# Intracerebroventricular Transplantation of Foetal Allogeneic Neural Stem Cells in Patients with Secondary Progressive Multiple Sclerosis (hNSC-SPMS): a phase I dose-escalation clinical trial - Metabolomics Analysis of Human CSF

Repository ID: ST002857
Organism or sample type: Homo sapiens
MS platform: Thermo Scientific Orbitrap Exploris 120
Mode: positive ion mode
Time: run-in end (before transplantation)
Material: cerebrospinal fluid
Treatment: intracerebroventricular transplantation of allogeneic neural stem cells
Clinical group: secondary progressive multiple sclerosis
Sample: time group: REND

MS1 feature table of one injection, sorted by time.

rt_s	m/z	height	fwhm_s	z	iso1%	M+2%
2	138.480	1.7e5	3	-	-	-
2	98.014	5.2e5	18	-	-	-
2	119.029	8.0e4	2	-	-	-
3	68.993	4.9e5	2	-	-	-
3	90.007	2.6e5	7	-	-	-
3	112.967	9.1e4	10	-	-	-
3	247.943	4.1e4	8	-	-	-
3	91.506	2.1e5	2	-	-	-
3	105.016	1.2e5	5	-	-	-
3	160.972	5.4e4	5	-	-	-
3	113.029	4.1e4	4	-	-	-
3	112.528	4.1e5	7	-	-	-
3	126.972	3.3e5	6	-	-	-
3	109.023	2.7e5	8	-	-	-
3	167.999	2.1e5	7	-	-	-
3	146.980	2.0e5	10	-	-	-
3	107.020	1.7e5	3	-	-	-
3	201.991	1.2e5	7	-	-	-
3	188.000	1.1e5	7	-	-	-
3	157.974	9.1e4	7	-	-	-
3	181.996	7.3e4	2	-	-	-
3	152.995	7.0e4	7	-	-	-
3	249.957	5.9e4	4	-	-	-
3	201.973	4.2e4	7	-	-	-
3	277.860	4.2e4	6	-	-	-
3	448.291	2.4e5	8	1	31	-
3	180.990	2.3e5	6	-	-	-
3	111.969	2.2e5	6	-	-	-
3	90.005	1.2e5	7	-	-	-
3	142.959	1.1e5	5	-	-	-
3	200.000	1.0e5	7	-	-	-
3	101.012	9.5e4	2	-	-	-
3	328.916	8.3e4	5	-	-	-
3	296.038	8.1e4	5	-	-	-
3	110.519	7.9e4	4	-	-	-
3	138.980	7.5e4	3	-	-	-
3	86.006	6.7e4	6	-	-	-
3	178.975	6.0e4	5	-	-	-
3	224.988	5.7e4	11	-	-	-
3	191.001	4.4e4	10	-	-	-
3	125.536	4.3e4	3	-	-	-
4	118.528	8.1e5	8	-	-	-
4	131.974	8.0e5	8	1	3	-
4	110.522	4.9e5	6	-	-	-
4	287.889	4.2e5	4	-	-	-
4	139.963	2.8e5	6	-	-	-
4	195.993	2.8e5	11	-	-	-
4	305.899	1.2e5	4	-	-	-
4	87.506	5.8e4	4	-	-	-
4	179.493	4.9e4	3	-	-	-
4	318.887	4.8e4	6	-	-	-
4	200.996	4.6e4	7	-	-	-
4	158.972	4.5e4	8	-	-	-
4	286.892	4.1e4	4	-	-	-
4	290.887	4.0e4	6	-	-	-
4	68.993	4.8e5	4	-	-	-
4	140.962	1.1e5	9	-	-	-
4	170.488	7.6e4	8	-	-	-
4	456.168	7.0e4	9	-	-	-
4	508.189	6.8e4	7	-	-	-
4	92.504	5.4e4	11	-	-	-
4	239.995	5.0e4	4	-	-	-
4	656.227	4.8e4	8	-	-	-
4	197.985	4.3e4	7	-	-	-
4	115.964	2.0e5	32	-	-	-
4	154.967	2.0e5	8	-	-	-
4	105.520	1.4e5	8	-	-	-
4	160.964	1.3e5	6	-	-	-
4	331.916	8.0e4	5	-	-	-
4	476.322	7.7e4	3	-	-	-
4	181.996	6.5e4	8	-	-	-
4	235.960	6.2e4	8	-	-	-
4	89.011	5.6e4	3	-	-	-
4	177.980	4.2e4	7	-	-	-
4	264.873	4.1e4	5	-	-	-
5	102.128	3.4e5	8	-	-	-
5	582.208	1.0e5	7	1	50	-
5	114.967	8.7e4	5	-	-	-
5	98.016	7.2e4	5	-	-	-
5	285.894	5.1e4	5	-	-	-
5	333.047	4.1e4	4	-	-	-
5	185.989	4.0e4	6	-	-	-
5	143.959	9.8e4	32	-	-	-
5	125.964	4.3e4	13	-	-	-
5	101.012	9.1e4	2	-	-	-
5	114.964	8.1e4	8	-	-	-
5	97.969	4.8e4	8	-	-	-
5	163.984	4.0e4	4	-	-	-
6	234.132	5.2e4	8	-	-	-
7	165.983	9.8e4	15	-	-	-
7	112.520	6.0e4	7	-	-	-
9	90.507	7.3e5	27	-	-	-
9	485.812	8.3e4	30	-	-	-
9	101.012	8.0e4	3	-	-	-
9	292.877	4.0e4	2	-	-	-
10	119.030	5.0e4	6	-	-	-
10	226.954	4.8e4	5	-	-	-
11	467.801	9.3e4	31	-	-	-
12	88.503	4.1e4	21	-	-	-
13	292.376	1.7e5	28	-	-	-
13	174.957	4.5e4	17	-	-	-
14	101.012	7.2e4	4	-	-	-
14	255.376	1.2e5	28	-	-	-
14	252.886	5.9e4	16	-	-	-
16	266.884	1.2e5	25	-	-	-
16	261.891	4.6e4	28	-	-	-
17	259.402	6.0e4	21	-	-	-
17	291.378	5.9e4	11	-	-	-
18	101.012	8.2e4	6	-	-	-
18	79.997	4.1e4	4	-	-	-
20	99.014	3.4e5	5	-	-	-
20	163.940	5.0e4	21	-	-	-
20	183.988	4.6e4	5	-	-	-
20	120.027	4.0e4	12	-	-	-
21	264.381	4.3e4	16	-	-	-
22	149.956	3.0e5	26	-	-	-
22	303.884	2.5e5	26	-	-	-
22	101.012	7.8e4	2	-	-	-
22	110.522	9.7e4	3	-	-	-
22	283.370	4.4e4	20	-	-	-
23	275.889	1.5e5	25	-	-	-
23	204.967	1.2e5	25	-	-	-
24	110.522	9.6e4	2	-	-	-
24	159.962	8.0e4	26	-	-	-
24	101.012	7.1e4	3	-	-	-
24	148.958	4.5e4	26	-	-	-
25	258.887	5.4e4	22	-	-	-
26	217.003	4.7e4	23	-	-	-
26	78.999	7.7e4	13	-	-	-
27	101.011	7.0e4	2	-	-	-
27	112.520	5.5e4	5	-	-	-
28	148.977	4.2e5	26	-	-	-
28	110.522	8.9e4	6	-	-	-
28	183.988	4.5e4	2	-	-	-
28	101.012	5.4e4	1	-	-	-
29	101.012	4.9e4	1	-	-	-
30	112.520	4.7e4	4	-	-	-
30	117.935	4.5e4	18	-	-	-
31	186.993	6.4e4	24	-	-	-
31	99.014	2.4e5	3	-	-	-
32	156.966	2.4e5	27	-	-	-
32	187.960	5.0e4	22	-	-	-
32	254.949	4.6e4	15	-	-	-
33	174.977	4.2e4	26	-	-	-
33	101.012	6.5e4	3	-	-	-
33	176.972	7.0e5	26	-	-	-
33	177.967	5.4e4	21	-	-	-
34	171.993	5.4e5	26	-	-	-
34	199.988	3.6e5	26	-	-	-
34	114.972	2.1e5	27	-	-	-
34	236.939	8.3e4	24	-	-	-
35	233.618	2.8e5	2	-	-	-
36	224.990	7.5e5	2	-	-	-
36	218.984	7.0e5	2	1	23	40
36	257.977	6.5e5	1	-	-	-
36	91.028	5.8e5	2	-	-	-
36	261.005	5.7e5	2	-	-	-
36	280.063	4.1e5	2	2	52	-
36	97.552	4.1e5	2	-	-	-
36	110.542	4.0e5	2	-	-	-
36	255.939	3.8e5	2	-	-	-
36	286.958	3.5e5	3	-	-	-
36	97.053	3.4e5	2	-	-	-
36	216.951	3.4e5	1	-	-	-
36	84.960	2.5e5	2	-	-	-
36	119.014	2.4e5	2	-	-	-
36	281.061	1.8e5	2	-	-	-
36	286.026	1.7e5	2	-	-	-
36	284.080	1.7e5	2	-	-	-
36	75.031	1.6e5	1	-	-	-
36	337.970	1.5e5	2	-	-	-
36	304.969	1.5e5	2	-	-	-
36	202.971	1.3e5	1	-	-	-
36	284.581	1.3e5	2	-	-	-
36	97.992	1.3e5	2	-	-	-
36	128.520	1.3e5	2	-	-	-
36	140.028	1.2e5	2	-	-	-
36	303.027	1.1e5	2	-	-	-
36	227.945	1.0e5	2	-	-	-
36	249.926	1.0e5	2	-	-	-
36	112.056	1.0e5	2	-	-	-
36	201.974	1.0e5	2	-	-	-
36	285.022	1.0e5	2	-	-	-
36	268.948	9.6e4	2	-	-	-
36	72.529	8.3e4	2	-	-	-
36	259.975	8.2e4	1	-	-	-
36	246.945	8.1e4	3	-	-	-
36	216.000	7.1e4	2	-	-	-
36	103.552	8.0e5	2	-	-	-
36	244.947	7.5e5	2	-	-	-
36	103.053	7.1e5	2	-	-	-
36	168.051	6.9e5	2	-	-	-
36	170.041	6.9e5	2	-	-	-
36	124.041	6.1e5	2	-	-	-
36	118.086	5.2e5	2	-	-	-
36	103.055	5.0e5	2	-	-	-
36	103.548	3.7e5	2	-	-	-
36	156.014	3.3e5	2	-	-	-
36	243.054	3.2e5	2	-	-	-
36	82.040	3.2e5	3	-	-	-
